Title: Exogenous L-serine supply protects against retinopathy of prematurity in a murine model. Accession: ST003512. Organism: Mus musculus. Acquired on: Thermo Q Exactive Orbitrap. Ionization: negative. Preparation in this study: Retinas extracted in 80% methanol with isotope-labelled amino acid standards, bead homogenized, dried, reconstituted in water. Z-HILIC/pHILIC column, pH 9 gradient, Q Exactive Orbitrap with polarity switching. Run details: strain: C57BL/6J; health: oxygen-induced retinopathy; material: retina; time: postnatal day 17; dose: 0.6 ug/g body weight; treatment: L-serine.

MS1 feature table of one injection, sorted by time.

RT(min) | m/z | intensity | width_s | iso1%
7.77 | 78.3865 | 2.1e4 | 6 | -
7.77 | 69.0081 | 2.1e4 | 22 | -
7.77 | 353.9571 | 2.1e4 | 18 | -
7.77 | 351.0545 | 2.0e4 | 15 | -
7.77 | 125.0706 | 1.8e4 | 31 | -
7.77 | 684.2783 | 1.7e4 | 8 | -
7.77 | 629.2566 | 1.7e4 | 15 | -
7.77 | 112.0390 | 1.6e4 | 23 | -
7.77 | 121.0030 | 1.6e4 | 13 | -
7.77 | 90.5217 | 1.3e4 | 10 | -
7.79 | 177.0402 | 3.3e4 | 14 | -
7.79 | 134.0215 | 2.4e4 | 9 | -
7.79 | 245.0116 | 2.2e4 | 11 | -
7.79 | 574.9823 | 2.2e4 | 9 | -
7.79 | 107.0152 | 1.5e4 | 12 | -
7.79 | 234.0985 | 1.4e4 | 15 | -
7.79 | 489.9262 | 1.2e4 | 9 | -
7.79 | 266.7560 | 1.2e4 | 13 | -
7.79 | 148.0696 | 1.2e4 | 16 | -
7.79 | 88.8876 | 1.1e4 | 15 | -
7.81 | 135.0579 | 7.5e4 | 14 | -
7.81 | 119.0336 | 5.8e4 | 17 | -
7.81 | 226.7597 | 5.7e4 | 13 | -
7.81 | 106.0596 | 4.3e4 | 13 | -
7.81 | 120.0189 | 4.2e4 | 29 | -
7.81 | 142.9158 | 3.8e4 | 10 | -
7.81 | 140.9178 | 3.7e4 | 11 | -
7.81 | 157.0117 | 3.7e4 | 15 | -
7.81 | 117.0193 | 3.2e4 | 6 | -
7.81 | 78.3855 | 3.0e4 | 11 | -
7.81 | 160.0615 | 2.8e4 | 20 | -
7.81 | 135.0661 | 2.6e4 | 22 | -
7.81 | 147.0300 | 2.6e4 | 6 | -
7.81 | 558.1379 | 2.5e4 | 22 | -
7.81 | 176.0564 | 2.2e4 | 22 | -
7.81 | 104.0241 | 2.1e4 | 9 | -
7.81 | 100.6815 | 2.0e4 | 17 | -
7.81 | 134.0430 | 2.0e4 | 14 | -
7.81 | 172.0502 | 1.8e4 | 10 | -
7.81 | 88.4894 | 1.7e4 | 9 | -
7.81 | 69.9173 | 1.7e4 | 19 | -
7.81 | 462.3060 | 1.4e4 | 19 | -
7.81 | 69.8914 | 1.3e4 | 18 | -
7.81 | 133.0142 | 1.3e4 | 11 | -
7.83 | 121.0280 | 2.4e4 | 7 | -
7.83 | 84.7125 | 2.0e4 | 16 | -
7.83 | 94.9960 | 1.9e4 | 43 | -
7.83 | 107.0549 | 1.7e4 | 36 | -
7.83 | 252.9342 | 1.6e4 | 17 | -
7.83 | 119.0349 | 1.5e4 | 18 | -
7.83 | 266.9126 | 1.2e4 | 6 | -
7.85 | 258.7812 | 4.2e4 | 13 | -
7.85 | 256.7834 | 2.4e4 | 17 | -
7.85 | 254.9323 | 1.8e4 | 9 | -
7.85 | 78.3860 | 1.4e4 | 12 | -
7.87 | 260.7791 | 2.8e4 | 13 | -
7.87 | 825.2150 | 1.9e4 | 23 | -
7.87 | 84.0078 | 1.7e4 | 60 | -
7.87 | 269.9606 | 1.3e4 | 8 | -
7.90 | 149.0455 | 5.4e4 | 7 | -
7.90 | 106.0600 | 2.6e4 | 7 | -
7.90 | 94.9624 | 2.0e4 | 63 | -
7.90 | 222.0772 | 1.3e4 | 25 | -
7.90 | 205.0717 | 1.3e4 | 18 | -
7.90 | 149.0818 | 1.3e4 | 13 | -
7.92 | 441.0885 | 2.1e4 | 22 | -
7.92 | 251.7789 | 1.4e4 | 11 | -
7.92 | 131.0429 | 1.2e4 | 20 | -
7.94 | 254.0327 | 7.0e4 | 17 | -
7.94 | 112.9865 | 2.9e4 | 11 | -
7.94 | 190.0342 | 2.4e4 | 30 | -
7.94 | 249.7808 | 1.8e4 | 11 | -
7.94 | 94.9963 | 1.7e4 | 7 | -
7.94 | 237.0538 | 1.4e4 | 32 | -
7.94 | 164.0645 | 1.3e4 | 30 | -
7.94 | 379.0981 | 1.2e4 | 13 | -
7.96 | 71.0126 | 6.6e4 | 22 | -
7.96 | 176.8159 | 1.6e4 | 32 | -
7.99 | 250.0708 | 2.3e4 | 9 | -
7.99 | 347.0244 | 2.1e4 | 11 | -
8.01 | 111.0074 | 7.8e4 | 31 | -
8.01 | 338.0717 | 5.8e4 | 16 | 18
8.01 | 236.0035 | 2.7e4 | 31 | -
8.01 | 116.0339 | 2.5e4 | 17 | -
8.01 | 127.0750 | 1.9e4 | 20 | -
8.01 | 503.1942 | 1.9e4 | 21 | -
8.01 | 130.0587 | 1.9e4 | 12 | -
8.01 | 192.0321 | 1.6e4 | 17 | -
8.01 | 266.9916 | 1.6e4 | 7 | -
8.01 | 150.9907 | 1.5e4 | 14 | -
8.01 | 517.2098 | 1.5e4 | 21 | -
8.01 | 388.1349 | 1.2e4 | 16 | -
8.01 | 273.0271 | 1.2e4 | 17 | -
8.03 | 195.9675 | 1.4e4 | 46 | -
8.03 | 74.0235 | 1.3e4 | 34 | -
8.05 | 139.0056 | 1.4e4 | 48 | -
8.08 | 171.0662 | 8.1e4 | 57 | -
8.08 | 225.0425 | 5.0e4 | 18 | -
8.08 | 152.0216 | 2.0e4 | 12 | -
8.08 | 117.0192 | 1.6e4 | 10 | -
